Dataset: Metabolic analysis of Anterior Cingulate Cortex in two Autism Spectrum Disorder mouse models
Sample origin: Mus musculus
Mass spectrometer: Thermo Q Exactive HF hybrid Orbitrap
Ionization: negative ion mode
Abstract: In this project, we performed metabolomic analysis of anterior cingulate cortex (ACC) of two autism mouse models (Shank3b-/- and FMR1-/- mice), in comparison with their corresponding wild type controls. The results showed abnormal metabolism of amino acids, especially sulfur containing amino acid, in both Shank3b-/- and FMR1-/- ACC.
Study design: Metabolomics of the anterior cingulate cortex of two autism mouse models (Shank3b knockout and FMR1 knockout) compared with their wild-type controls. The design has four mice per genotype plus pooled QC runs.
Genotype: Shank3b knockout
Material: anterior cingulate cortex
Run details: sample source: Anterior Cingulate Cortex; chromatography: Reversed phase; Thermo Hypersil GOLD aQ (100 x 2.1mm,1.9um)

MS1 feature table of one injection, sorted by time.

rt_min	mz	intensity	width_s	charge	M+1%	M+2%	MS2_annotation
14.65	299.2591	3.4e6	5	-	-	-
14.65	480.1939	2.0e6	6	-	-	-
14.65	683.4573	1.7e6	6	1	63	-
14.65	583.4742	1.6e6	3	-	-	-
14.65	697.4732	1.4e6	6	1	52	-
14.66	597.3059	1.2e7	4	1	28	7	LPI 18:1, C27H51O12P [M-H]-
14.66	421.1185	2.4e6	36	1	34	-
14.66	605.4569	1.7e6	3	-	-	-
14.66	722.5146	1.6e6	12	-	-	-	C41H74NO7P [M-H]-
14.67	279.2333	8.2e8	3	1	20	2
14.67	601.4339	3.3e7	4	1	42	11
14.67	615.4493	3.7e6	4	1	44	-
14.67	361.2366	2.2e6	4	1	28	-
14.68	469.2852	4.5e6	4	1	24	-
14.68	301.2182	2.2e6	4	1	32	-
14.68	385.2576	2.2e6	4	-	-	-
14.68	419.2278	1.9e6	6	-	-	-
14.70	381.2141	1.6e8	7	1	23	6
14.70	321.1929	4.4e7	7	1	18	6
14.70	452.2794	1.2e7	4	1	26	4	LPE 16:0, C21H44NO7P [M-H]-
14.70	305.2492	1.1e7	3	1	20	-
14.70	509.2896	1.1e7	5	1	24	5
14.70	522.2848	7.8e6	5	1	27	-	C24H45NO9P-
14.70	379.2155	4.1e6	7	1	23	-
14.70	413.1861	3.5e6	6	1	26	11
14.70	365.1999	3.5e6	6	1	23	73
14.70	513.3113	2.5e6	4	1	26	-
14.70	123.0123	2.2e6	8	-	-	-
14.70	427.2017	2.1e6	7	1	28	17
14.71	335.2087	2.0e7	10	1	20	7
14.71	130.9446	3.4e6	116	-	-	-
14.71	100.9340	2.9e6	88	-	-	-
14.71	393.2315	2.6e6	13	1	27	-
14.71	489.2787	2.6e6	4	1	32	-
14.71	461.2920	2.2e6	5	1	32	-
14.71	278.2494	2.1e6	7	-	-	-
14.73	589.4337	1.5e6	4	1	44	-
14.73	651.4503	1.4e6	5	1	58	-
14.74	267.2336	5.6e7	5	1	17	1
14.74	572.3008	2.8e6	6	1	29	7	C28H47NO9P-
14.76	329.2492	7.9e7	5	1	24	3
14.76	321.2108	6.0e6	6	1	16	-
14.77	473.2837	9.2e6	4	1	33	6	C28H42O4P-
14.77	580.3633	8.4e6	5	1	28	6	C28H55NO9P-
14.79	554.3472	9.7e7	5	1	29	6
14.79	480.3111	7.9e6	5	1	24	5	C23H47NO7P-
14.79	409.2364	5.4e6	4	1	21	-	C19H38O7P-
14.79	570.3424	2.9e6	4	1	30	-
14.79	540.3319	1.8e6	6	1	36	-
14.79	435.2528	1.4e6	5	1	21	-	C21H40O7P-
14.80	866.5937	2.6e6	18	-	-	-	PC 38:5, C46H82NO8P [M+CH3COO]-
14.81	299.2598	3.3e6	4	1	16	-
14.81	800.5827	1.4e6	6	1	53	-
14.83	750.5676	1.9e7	5	1	41	11
14.83	478.2950	1.3e7	5	1	25	-	LPE 18:1, C23H46NO7P [M-H]-
14.83	254.0020	2.6e6	8	-	-	-
14.83	256.4726	2.5e6	7	-	-	-
14.84	305.2492	1.8e8	5	1	21	2
14.84	255.2533	7.0e6	6	1	17	-
14.84	255.3003	6.3e6	4	1	30	-
14.84	543.4635	3.1e6	7	1	38	-
14.84	360.2615	3.1e6	7	-	-	-
14.84	431.1959	2.3e6	7	-	-	-
14.84	302.2936	1.4e6	5	-	-	-
14.85	511.4742	1.3e7	5	1	33	8
14.85	361.2579	5.9e6	7	1	21	-
14.85	256.1643	4.6e6	9	-	-	-
14.85	256.6563	3.5e6	3	-	-	-
14.85	316.2554	1.9e6	7	-	-	-
14.87	255.2329	3.1e9	6	1	17	1
14.87	591.4495	2.2e7	6	1	42	13
14.87	533.4562	6.0e6	5	1	41	9	C32H62NaO4-
14.87	528.3107	4.9e6	5	1	34	-
14.87	577.4335	3.2e6	7	1	46	15
14.87	803.6466	2.9e6	6	1	60	27
14.87	253.8224	1.9e6	5	-	-	-
14.87	824.6345	1.7e6	5	1	64	-
14.87	628.4146	1.5e6	5	1	44	-
14.87	317.2508	8.4e6	6	1	15	10
14.87	337.2367	6.8e6	7	1	21	-
14.87	256.6629	2.4e6	5	-	-	-
14.87	253.8154	2.3e6	7	-	-	-
14.87	432.1936	1.9e6	7	-	-	-
14.89	309.2425	1.4e6	7	-	-	-
14.89	776.5834	7.9e6	3	1	46	12
14.90	867.5972	1.5e6	17	-	-	-
14.91	506.3262	2.8e6	5	1	30	-
14.91	435.2527	2.6e6	4	-	-	-
14.91	436.2842	1.9e6	5	1	24	-
14.91	293.2495	1.4e6	4	-	-	-
14.91	596.3582	1.4e6	4	-	-	-
14.93	580.3631	4.4e7	4	1	32	7	C28H55NO9P-
14.93	395.2298	2.3e7	25	1	23	6	C18H35O9-
14.93	816.5781	1.8e6	6	1	55	-	PC 34:2, C42H80NO8P [M+CH3COO]-
14.94	355.2648	1.2e7	5	1	29	-
14.94	802.5991	8.8e6	4	1	50	14
14.96	387.2733	6.4e6	5	1	24	-
14.96	386.2770	3.1e6	5	-	-	-
14.96	569.4795	2.5e6	4	1	32	-
14.96	617.4652	2.3e7	5	1	46	15
